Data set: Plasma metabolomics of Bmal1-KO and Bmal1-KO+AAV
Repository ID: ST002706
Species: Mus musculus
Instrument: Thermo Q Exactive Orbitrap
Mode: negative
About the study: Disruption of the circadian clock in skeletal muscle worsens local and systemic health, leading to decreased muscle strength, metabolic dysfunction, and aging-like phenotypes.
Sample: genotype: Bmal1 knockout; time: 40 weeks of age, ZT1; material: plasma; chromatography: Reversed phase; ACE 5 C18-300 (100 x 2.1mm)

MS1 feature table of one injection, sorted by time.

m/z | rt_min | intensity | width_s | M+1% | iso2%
279.123 | 12.30 | 1.8e5 | 3 | 16 | -
257.176 | 12.30 | 2.2e5 | 3 | 15 | -
243.196 | 12.31 | 4.0e5 | 3 | 16 | -
300.200 | 12.31 | 3.1e5 | 3 | 20 | 4
333.132 | 12.31 | 1.1e5 | 5 | - | -
229.087 | 12.32 | 5.9e5 | 3 | 15 | -
207.139 | 12.32 | 3.6e5 | 4 | 14 | -
265.144 | 12.32 | 2.0e5 | 5 | 17 | -
241.181 | 12.34 | 3.0e5 | 3 | 14 | -
500.279 | 12.34 | 1.3e5 | 7 | 28 | -
353.197 | 12.36 | 1.0e5 | 3 | 23 | -
313.238 | 12.37 | 8.3e5 | 3 | 19 | 2
215.165 | 12.39 | 3.9e5 | 3 | 13 | -
499.285 | 12.41 | 1.6e5 | 3 | - | -
281.176 | 12.41 | 1.5e5 | 6 | 16 | -
355.176 | 12.43 | 1.9e5 | 3 | 20 | -
129.976 | 12.43 | 1.6e5 | 82 | - | -
536.299 | 12.44 | 1.0e5 | 3 | 28 | -
663.276 | 12.44 | 1.4e5 | 3 | 35 | -
239.165 | 12.44 | 9.8e4 | 3 | 16 | -
687.276 | 12.48 | 5.0e5 | 3 | 35 | 9
377.158 | 12.49 | 2.9e5 | 3 | 20 | -
174.002 | 12.49 | 1.1e5 | 61 | - | -
190.051 | 12.51 | 1.7e5 | 1 | 12 | -
391.285 | 12.51 | 1.3e5 | 3 | 28 | -
512.299 | 12.52 | 4.6e5 | 3 | 25 | 5
140.986 | 12.52 | 1.1e5 | 89 | - | -
643.288 | 12.53 | 3.3e5 | 3 | 34 | 9
446.229 | 12.53 | 1.2e5 | 3 | 24 | -
474.262 | 12.54 | 3.6e5 | 3 | 28 | -
313.238 | 12.54 | 2.7e5 | 3 | 20 | -
190.051 | 12.55 | 1.6e5 | 1 | - | -
341.160 | 12.55 | 6.8e5 | 3 | 20 | 3
498.262 | 12.58 | 3.1e5 | 3 | 28 | -
271.191 | 12.59 | 8.2e5 | 3 | 17 | 2
215.165 | 12.63 | 2.0e5 | 4 | 13 | -
283.191 | 12.63 | 3.1e5 | 3 | 17 | -
687.276 | 12.63 | 3.5e5 | 3 | 32 | 8
488.238 | 12.63 | 2.1e5 | 5 | 27 | 5
161.097 | 12.63 | 1.3e5 | 3 | 11 | -
437.240 | 12.64 | 1.8e5 | 3 | 28 | -
410.221 | 12.65 | 7.9e5 | 3 | 23 | 30
524.278 | 12.65 | 2.7e5 | 6 | 32 | -
643.288 | 12.65 | 2.3e5 | 3 | 35 | -
450.262 | 12.65 | 1.7e5 | 3 | 26 | -
464.276 | 12.66 | 1.8e5 | 5 | 25 | -
241.181 | 12.66 | 1.3e5 | 5 | 13 | -
227.165 | 12.66 | 1.3e5 | 6 | - | -
190.051 | 12.66 | 1.0e5 | 1 | - | -
474.262 | 12.68 | 4.0e5 | 3 | 29 | -
580.286 | 12.69 | 3.0e5 | 3 | 28 | 6
191.108 | 12.69 | 7.9e5 | 4 | 13 | -
269.212 | 12.70 | 2.4e5 | 3 | 17 | -
325.165 | 12.70 | 1.4e5 | 3 | 23 | -
498.262 | 12.71 | 2.4e5 | 3 | 30 | -
361.238 | 12.71 | 1.3e5 | 3 | 26 | -
500.278 | 12.71 | 2.0e5 | 5 | - | -
556.325 | 12.71 | 1.3e5 | 3 | 31 | -
243.196 | 12.71 | 1.1e5 | 3 | 14 | -
380.257 | 12.72 | 3.1e5 | 3 | 22 | 3
476.278 | 12.72 | 1.1e5 | 6 | 26 | -
307.116 | 12.73 | 1.8e5 | 3 | 14 | -
195.139 | 12.73 | 1.1e5 | 3 | 13 | -
544.268 | 12.74 | 7.8e5 | 3 | 29 | 7
367.212 | 12.74 | 1.8e5 | 4 | 23 | -
293.176 | 12.75 | 1.6e5 | 4 | 20 | -
522.262 | 12.75 | 1.1e5 | 3 | 28 | -
568.267 | 12.76 | 2.2e5 | 3 | 32 | 7
263.165 | 12.76 | 1.3e5 | 3 | 18 | -
606.301 | 12.77 | 1.3e5 | 5 | 34 | 8
621.304 | 12.77 | 5.7e5 | 3 | 32 | 7
630.301 | 12.77 | 1.9e5 | 7 | 32 | 9
283.152 | 12.78 | 2.5e5 | 3 | 16 | -
311.186 | 12.78 | 2.4e5 | 3 | 19 | -
654.302 | 12.79 | 1.3e5 | 3 | 39 | 9
450.262 | 12.81 | 3.0e5 | 3 | 26 | 4
267.196 | 12.82 | 1.2e5 | 3 | 16 | -
269.212 | 12.82 | 2.5e5 | 3 | 17 | -
556.325 | 12.83 | 8.5e5 | 3 | 29 | 6
610.314 | 12.84 | 1.7e5 | 3 | 35 | -
550.315 | 12.84 | 1.1e5 | 3 | 30 | 5
251.165 | 12.84 | 5.4e5 | 3 | 17 | -
101.060 | 12.84 | 2.4e5 | 3 | 6 | -
363.142 | 12.84 | 1.0e5 | 3 | 19 | -
307.152 | 12.85 | 4.4e5 | 3 | 17 | -
524.277 | 12.85 | 1.1e5 | 4 | 32 | -
522.262 | 12.86 | 1.1e5 | 3 | 28 | -
544.268 | 12.87 | 5.1e5 | 3 | 31 | 6
361.163 | 12.87 | 4.7e5 | 3 | 20 | -
568.267 | 12.87 | 1.7e5 | 3 | 34 | 8
279.162 | 12.88 | 4.1e5 | 4 | 18 | -
323.150 | 12.88 | 1.2e5 | 3 | 13 | -
315.254 | 12.89 | 3.5e5 | 3 | 20 | -
536.299 | 12.89 | 2.2e5 | 5 | 29 | -
213.149 | 12.89 | 1.6e5 | 3 | 12 | -
313.078 | 12.91 | 3.0e5 | 3 | 30 | 16
501.300 | 12.91 | 8.4e5 | 3 | 29 | 8
606.302 | 12.92 | 8.1e5 | 5 | - | -
571.288 | 12.92 | 2.3e5 | 3 | 31 | 8
674.288 | 12.93 | 1.3e5 | 5 | - | -
157.012 | 12.93 | 6.3e5 | 20 | - | -
621.304 | 12.94 | 3.0e5 | 5 | 30 | 7
607.305 | 12.94 | 2.5e5 | 5 | 22 | 4
528.286 | 12.94 | 1.8e5 | 5 | - | -
297.170 | 12.94 | 1.5e5 | 3 | 23 | -
597.304 | 12.94 | 3.1e5 | 3 | 31 | 7
610.314 | 12.94 | 2.9e5 | 3 | 34 | -
171.102 | 12.94 | 9.7e4 | 6 | - | -
457.333 | 12.95 | 1.1e5 | 3 | 32 | -
163.113 | 12.96 | 4.8e5 | 3 | 13 | -
253.181 | 12.97 | 1.4e5 | 3 | 19 | -
969.595 | 12.98 | 2.4e5 | 2 | 57 | 17
612.253 | 12.98 | 1.1e5 | 2 | 29 | -
544.265 | 12.98 | 8.6e5 | 3 | 27 | 6
953.561 | 12.98 | 1.0e5 | 2 | 45 | 19
249.149 | 12.99 | 2.6e5 | 3 | 13 | -
977.563 | 12.99 | 2.1e5 | 2 | 54 | 15
993.593 | 13.00 | 1.5e5 | 2 | 45 | 15
269.212 | 13.00 | 1.3e5 | 4 | 19 | -
526.316 | 13.00 | 2.3e5 | 3 | 30 | 6
636.251 | 13.01 | 1.4e5 | 3 | 34 | -
229.181 | 13.02 | 9.0e5 | 3 | 15 | 1
213.149 | 13.03 | 1.5e5 | 4 | 16 | -
660.252 | 13.03 | 1.2e5 | 3 | 33 | 6
852.569 | 13.03 | 1.4e5 | 34 | - | -
249.113 | 13.03 | 1.0e5 | 3 | 17 | -
830.589 | 13.04 | 1.1e5 | 34 | - | -
803.563 | 13.04 | 1.8e5 | 34 | 56 | -
826.560 | 13.04 | 1.6e5 | 35 | 55 | -
828.574 | 13.04 | 1.2e5 | 37 | 44 | -
263.165 | 13.05 | 4.4e5 | 3 | 17 | -
285.207 | 13.05 | 8.6e5 | 3 | 18 | 2
850.560 | 13.05 | 5.8e5 | 44 | 53 | -
129.976 | 13.05 | 1.2e5 | 3 | - | -
315.254 | 13.06 | 7.6e5 | 2 | 21 | 3
802.560 | 13.06 | 3.4e5 | 45 | - | -
307.190 | 13.06 | 1.1e5 | 6 | 16 | -
275.090 | 13.06 | 1.2e5 | 3 | 17 | -
163.113 | 13.07 | 2.9e5 | 2 | 13 | -
157.012 | 13.08 | 6.7e5 | 5 | 6 | -
700.306 | 13.08 | 1.4e5 | 2 | 33 | -
554.302 | 13.09 | 5.2e5 | 5 | 26 | 33
363.142 | 13.09 | 5.1e5 | 2 | 20 | -
505.309 | 13.09 | 2.4e5 | 3 | - | -
504.305 | 13.10 | 6.6e5 | 4 | - | -
608.356 | 13.10 | 1.4e5 | 4 | 36 | -
597.303 | 13.11 | 3.1e5 | 4 | - | -
615.338 | 13.11 | 1.6e5 | 4 | 11 | -
528.306 | 13.13 | 2.8e5 | 4 | - | -
552.307 | 13.13 | 1.1e5 | 3 | 36 | -
995.610 | 13.13 | 2.4e5 | 3 | 44 | 18
555.269 | 13.13 | 1.0e5 | 5 | - | -
568.265 | 13.15 | 4.4e5 | 3 | 25 | -
592.265 | 13.15 | 2.6e5 | 3 | 31 | -
544.265 | 13.15 | 2.8e5 | 3 | - | -
507.273 | 13.17 | 2.7e5 | 12 | - | -
295.227 | 13.17 | 1.7e5 | 3 | 22 | -
229.181 | 13.17 | 2.7e5 | 3 | 16 | -
201.038 | 13.17 | 9.7e4 | 4 | - | -
174.956 | 13.18 | 6.1e5 | 4 | - | -
850.560 | 13.18 | 5.6e5 | 5 | 54 | 24
271.228 | 13.18 | 4.8e5 | 3 | 19 | -
158.978 | 13.18 | 2.3e5 | 4 | 14 | 17
594.302 | 13.18 | 1.7e5 | 2 | 28 | 8
248.960 | 13.19 | 1.5e5 | 3 | - | -
802.559 | 13.19 | 3.5e5 | 6 | 49 | 28
180.973 | 13.19 | 2.3e5 | 3 | - | -
826.560 | 13.19 | 1.6e5 | 5 | 57 | -
828.574 | 13.19 | 1.2e5 | 5 | - | -
830.590 | 13.19 | 1.2e5 | 4 | - | -
157.012 | 13.20 | 6.6e5 | 4 | - | -
539.319 | 13.20 | 1.8e5 | 5 | 36 | -
241.181 | 13.20 | 5.2e5 | 3 | 15 | -
381.228 | 13.20 | 1.6e5 | 3 | 22 | -
298.156 | 13.20 | 9.3e4 | 5 | - | -
680.317 | 13.21 | 7.4e5 | 2 | 35 | 9
602.302 | 13.21 | 2.1e5 | 2 | 33 | 34
309.168 | 13.21 | 1.1e5 | 3 | - | -
656.316 | 13.22 | 5.5e5 | 2 | 36 | 8
552.309 | 13.22 | 2.2e5 | 3 | 38 | -
363.181 | 13.22 | 1.3e5 | 4 | - | -
578.301 | 13.22 | 2.1e5 | 2 | 29 | -
293.176 | 13.23 | 2.9e5 | 5 | 17 | -
526.289 | 13.23 | 4.7e5 | 2 | 37 | -
528.304 | 13.23 | 4.0e5 | 3 | 34 | -
321.174 | 13.26 | 1.5e5 | 8 | - | -
608.356 | 13.27 | 1.7e5 | 5 | - | -
224.093 | 13.28 | 2.1e5 | 3 | 13 | -
431.244 | 13.28 | 1.7e5 | 5 | 32 | -
554.302 | 13.28 | 5.1e5 | 6 | - | -
429.301 | 13.28 | 2.3e5 | 3 | 35 | -
475.306 | 13.29 | 2.9e5 | 3 | 30 | -
434.236 | 13.29 | 1.7e5 | 3 | - | -
295.227 | 13.29 | 2.5e5 | 4 | 25 | -
556.301 | 13.29 | 1.9e5 | 7 | - | -
266.103 | 13.29 | 1.7e5 | 3 | - | -
386.236 | 13.30 | 4.1e5 | 4 | 24 | 3
555.307 | 13.30 | 1.5e5 | 6 | - | -
309.174 | 13.30 | 4.7e5 | 4 | 17 | -
700.305 | 13.32 | 1.5e5 | 8 | 31 | -
157.012 | 13.32 | 6.9e5 | 24 | - | -
277.144 | 13.33 | 3.2e5 | 6 | - | -
796.512 | 13.33 | 1.1e5 | 3 | 54 | 19
201.038 | 13.33 | 9.5e4 | 23 | - | -
345.168 | 13.33 | 1.5e5 | 3 | 21 | -
277.180 | 13.34 | 8.3e5 | 3 | 19 | 2
432.221 | 13.35 | 9.4e4 | 3 | 34 | -
526.291 | 13.35 | 2.7e5 | 3 | 30 | -
191.108 | 13.36 | 1.3e5 | 3 | 15 | -
335.223 | 13.37 | 1.3e5 | 3 | 28 | -
253.181 | 13.38 | 2.3e5 | 3 | 17 | -
180.973 | 13.39 | 2.7e5 | 22 | - | -
257.175 | 13.39 | 1.6e5 | 3 | 16 | -
174.956 | 13.39 | 6.9e5 | 22 | - | -
243.196 | 13.39 | 1.0e5 | 4 | 16 | -
102.956 | 13.39 | 9.3e4 | 10 | - | -
229.181 | 13.40 | 1.3e5 | 4 | 17 | -
158.978 | 13.41 | 2.6e5 | 22 | - | -
353.200 | 13.42 | 4.1e5 | 4 | 19 | 4
248.960 | 13.42 | 2.1e5 | 10 | 5 | -
129.976 | 13.43 | 1.0e5 | 11 | - | -
550.351 | 13.45 | 1.7e5 | 4 | 28 | -
309.168 | 13.46 | 6.0e5 | 3 | 17 | -
580.318 | 13.46 | 1.6e5 | 3 | - | -
726.321 | 13.46 | 1.0e5 | 3 | - | -
530.320 | 13.46 | 9.7e4 | 2 | - | -
658.333 | 13.47 | 6.7e5 | 3 | 34 | 8
552.273 | 13.47 | 1.1e5 | 3 | 29 | -
502.294 | 13.48 | 7.1e5 | 3 | 27 | -
277.192 | 13.49 | 1.5e5 | 3 | 19 | -
397.226 | 13.49 | 2.1e5 | 4 | - | -
311.222 | 13.50 | 5.2e5 | 3 | 20 | -
227.165 | 13.50 | 9.6e4 | 3 | - | -
676.305 | 13.51 | 1.6e5 | 5 | - | -
293.176 | 13.51 | 1.3e5 | 5 | 22 | -
530.301 | 13.52 | 4.4e5 | 4 | 23 | 33
480.304 | 13.52 | 4.2e5 | 5 | 29 | -
299.222 | 13.52 | 2.1e5 | 3 | 22 | -
584.356 | 13.52 | 9.6e4 | 4 | 27 | -
255.232 | 13.54 | 9.4e4 | 4 | 24 | -
947.610 | 13.54 | 4.6e5 | 2 | 45 | 15
385.200 | 13.55 | 1.1e5 | 3 | - | -
313.163 | 13.55 | 9.5e4 | 13 | - | -
520.265 | 13.55 | 5.6e5 | 3 | 25 | 5
885.550 | 13.56 | 1.1e5 | 22 | - | -
973.624 | 13.56 | 1.0e5 | 3 | 47 | 18
826.560 | 13.57 | 2.5e5 | 22 | - | -
546.281 | 13.57 | 2.2e5 | 3 | 30 | -
526.293 | 13.59 | 7.1e5 | 3 | 31 | 6
271.228 | 13.59 | 5.1e5 | 3 | 20 | -
421.226 | 13.59 | 1.0e5 | 4 | 23 | -
658.333 | 13.60 | 7.7e5 | 4 | 35 | 8
312.172 | 13.60 | 4.5e5 | 13 | - | -
580.317 | 13.60 | 1.9e5 | 4 | 37 | 33
530.325 | 13.61 | 1.5e5 | 4 | - | -
377.197 | 13.61 | 1.0e5 | 3 | 22 | -
726.321 | 13.61 | 1.0e5 | 4 | 33 | -
828.574 | 13.61 | 2.1e5 | 22 | - | -
852.569 | 13.61 | 1.9e5 | 23 | - | -
363.215 | 13.61 | 1.8e5 | 3 | 22 | -
854.590 | 13.62 | 1.4e5 | 22 | 51 | -
243.196 | 13.62 | 1.7e5 | 5 | 18 | -
802.559 | 13.62 | 5.6e5 | 22 | 48 | -
827.564 | 13.62 | 1.2e5 | 22 | - | -
830.589 | 13.63 | 1.7e5 | 22 | - | -
850.560 | 13.64 | 8.3e5 | 22 | - | -
345.132 | 13.64 | 1.7e5 | 3 | 20 | -
379.156 | 13.64 | 9.7e4 | 12 | 24 | -
190.928 | 13.64 | 3.2e5 | 21 | - | -
297.243 | 13.64 | 3.9e5 | 3 | 21 | -
804.572 | 13.64 | 1.5e5 | 22 | 37 | -
829.577 | 13.64 | 9.7e4 | 22 | - | -
851.563 | 13.65 | 4.6e5 | 22 | - | -
878.591 | 13.65 | 1.0e5 | 21 | 59 | 28
145.087 | 13.65 | 1.1e5 | 24 | - | -
676.305 | 13.66 | 1.3e5 | 2 | 36 | -
530.301 | 13.67 | 5.4e5 | 9 | 27 | 37
528.310 | 13.69 | 3.7e5 | 3 | - | -
481.309 | 13.70 | 4.4e5 | 6 | - | -
496.303 | 13.70 | 1.4e5 | 3 | - | -
539.005 | 13.70 | 1.3e5 | 1 | - | -
285.207 | 13.70 | 1.0e5 | 3 | - | -
529.333 | 13.70 | 2.1e5 | 3 | 24 | -
92.007 | 13.73 | 1.0e5 | 46 | - | -
267.196 | 13.74 | 5.2e5 | 3 | 18 | -
438.299 | 13.74 | 1.9e5 | 3 | 25 | -
506.323 | 13.74 | 1.6e5 | 4 | - | -
973.623 | 13.74 | 3.6e5 | 3 | 53 | 17
546.284 | 13.76 | 1.0e5 | 3 | - | -
323.185 | 13.77 | 1.1e5 | 3 | 27 | -
319.228 | 13.77 | 1.0e5 | 3 | 27 | -
612.330 | 13.79 | 7.9e5 | 1 | - | -
293.176 | 13.79 | 2.3e5 | 1 | 19 | -
632.318 | 13.79 | 2.0e5 | 1 | 30 | -
452.277 | 13.79 | 1.7e5 | 1 | - | -
297.152 | 13.79 | 1.1e5 | 1 | - | -
157.012 | 13.80 | 5.8e5 | 64 | - | -
174.956 | 13.81 | 3.8e5 | 6 | 4 | -
676.305 | 13.81 | 1.1e5 | 5 | - | -
377.196 | 13.82 | 1.4e5 | 3 | 23 | -
180.973 | 13.82 | 2.0e5 | 6 | - | -
509.286 | 13.82 | 1.3e5 | 14 | 32 | -
433.236 | 13.82 | 1.3e5 | 8 | - | -
590.346 | 13.83 | 9.1e5 | 3 | 32 | 6
504.309 | 13.83 | 2.5e5 | 3 | 29 | -
158.978 | 13.83 | 1.6e5 | 6 | - | -
528.309 | 13.83 | 1.4e5 | 3 | 36 | -
827.564 | 13.83 | 1.3e5 | 6 | - | -
829.576 | 13.83 | 1.0e5 | 7 | - | -
248.960 | 13.83 | 9.7e4 | 4 | - | -
616.361 | 13.83 | 7.0e5 | 3 | 33 | 8
434.238 | 13.84 | 1.4e5 | 4 | 29 | -
599.320 | 13.84 | 7.9e5 | 4 | 29 | 8
365.230 | 13.85 | 1.1e5 | 6 | 23 | -
295.227 | 13.85 | 1.6e5 | 3 | 23 | -
271.228 | 13.87 | 4.0e5 | 3 | - | -
557.322 | 13.88 | 1.6e5 | 7 | - | -
222.077 | 13.88 | 9.5e4 | 3 | - | -
558.316 | 13.89 | 1.9e5 | 7 | 30 | -
570.357 | 13.89 | 1.2e5 | 5 | - | -
569.354 | 13.90 | 7.7e5 | 5 | - | -
556.317 | 13.91 | 5.2e5 | 7 | - | -
610.372 | 13.91 | 1.2e5 | 6 | - | -
864.577 | 13.94 | 1.2e5 | 2 | 59 | 20
411.215 | 13.95 | 3.4e5 | 3 | 26 | -
702.321 | 13.95 | 1.3e5 | 6 | 33 | -
616.361 | 13.96 | 6.9e5 | 3 | 35 | 8
388.252 | 13.97 | 2.8e5 | 5 | 24 | 6
594.336 | 13.97 | 9.7e4 | 3 | - | -
608.317 | 13.98 | 1.6e5 | 13 | 34 | -
165.041 | 13.99 | 4.8e5 | 3 | - | -
313.238 | 13.99 | 2.3e5 | 3 | 18 | -
504.309 | 13.99 | 1.9e5 | 3 | 30 | -
297.243 | 14.00 | 3.9e5 | 3 | 21 | -
311.184 | 14.00 | 1.0e5 | 3 | 20 | -
243.196 | 14.01 | 8.5e5 | 3 | 16 | 2
840.577 | 14.01 | 1.6e5 | 3 | 56 | 19
455.203 | 14.02 | 1.4e5 | 3 | 26 | -
174.956 | 14.06 | 4.0e5 | 42 | - | -
826.560 | 14.06 | 2.9e5 | 39 | - | -
466.294 | 14.07 | 2.4e5 | 3 | - | -
830.589 | 14.07 | 2.2e5 | 39 | 47 | 16
827.563 | 14.07 | 1.5e5 | 39 | - | -
878.591 | 14.07 | 1.3e5 | 53 | - | -
267.160 | 14.07 | 1.2e5 | 3 | 21 | -
293.179 | 14.08 | 5.2e5 | 5 | 17 | -
158.978 | 14.08 | 1.8e5 | 45 | 17 | -
393.171 | 14.08 | 9.5e4 | 16 | - | -
295.227 | 14.08 | 9.6e4 | 3 | 19 | -
564.330 | 14.09 | 4.8e5 | 3 | 28 | -
190.051 | 14.09 | 1.0e5 | 1 | - | -
588.330 | 14.09 | 9.8e4 | 3 | 32 | -
241.181 | 14.09 | 1.1e5 | 4 | 13 | -
358.202 | 14.11 | 3.3e5 | 3 | 24 | 4
293.212 | 14.11 | 1.0e5 | 3 | 21 | -
345.243 | 14.12 | 2.3e5 | 3 | 26 | -
291.160 | 14.13 | 1.5e5 | 7 | 19 | -
556.353 | 14.15 | 9.9e4 | 4 | 13 | -
620.354 | 14.15 | 1.1e5 | 4 | 31 | -
660.349 | 14.17 | 2.6e5 | 4 | 37 | 8
321.243 | 14.21 | 8.6e5 | 3 | 22 | 3
257.212 | 14.21 | 1.5e5 | 6 | 19 | -
247.170 | 14.22 | 1.0e5 | 2 | 17 | -
299.259 | 14.23 | 3.2e5 | 3 | 18 | -
622.333 | 14.26 | 3.8e5 | 4 | 32 | 7
293.212 | 14.26 | 3.1e5 | 3 | 19 | -
461.327 | 14.28 | 1.0e5 | 3 | 34 | -
271.228 | 14.29 | 2.2e5 | 3 | 19 | -
269.212 | 14.30 | 3.2e5 | 3 | 17 | -
291.160 | 14.31 | 1.8e5 | 5 | - | -
248.960 | 14.35 | 1.8e5 | 40 | - | -
295.227 | 14.37 | 1.1e5 | 3 | 21 | -
223.170 | 14.38 | 1.0e5 | 3 | 15 | -
235.170 | 14.39 | 1.6e5 | 3 | 16 | -
413.231 | 14.39 | 9.4e4 | 3 | 30 | -
345.243 | 14.39 | 7.5e5 | 3 | 25 | 3
581.365 | 14.39 | 1.3e5 | 6 | - | -
480.309 | 14.40 | 5.7e5 | 3 | 27 | 5
337.203 | 14.40 | 2.0e5 | 5 | 19 | -
269.212 | 14.41 | 8.2e5 | 3 | 17 | -
580.361 | 14.41 | 3.8e5 | 6 | - | -
299.259 | 14.44 | 1.9e5 | 3 | 20 | -
381.231 | 14.49 | 1.2e5 | 5 | 24 | -
102.956 | 14.49 | 1.1e5 | 46 | - | -
321.243 | 14.51 | 2.6e5 | 3 | 22 | -
506.324 | 14.52 | 2.9e5 | 3 | 31 | 5
129.976 | 14.52 | 1.5e5 | 46 | - | -
180.973 | 14.54 | 2.6e5 | 51 | - | -
299.259 | 14.54 | 2.2e5 | 3 | 19 | -
347.259 | 14.58 | 4.5e5 | 3 | 27 | 4
557.364 | 14.59 | 1.1e5 | 3 | 34 | -
548.296 | 14.60 | 4.5e5 | 3 | 30 | 7
397.259 | 14.61 | 2.4e5 | 3 | 30 | -
134.865 | 14.61 | 1.8e5 | 55 | - | -
363.254 | 14.62 | 2.1e5 | 3 | 26 | -
636.349 | 14.65 | 5.5e5 | 5 | 33 | 7
368.280 | 14.65 | 1.0e5 | 3 | 25 | -
558.333 | 14.65 | 1.4e5 | 5 | 34 | 36
508.335 | 14.65 | 9.3e4 | 4 | 32 | -
363.215 | 14.66 | 1.5e5 | 3 | 21 | -
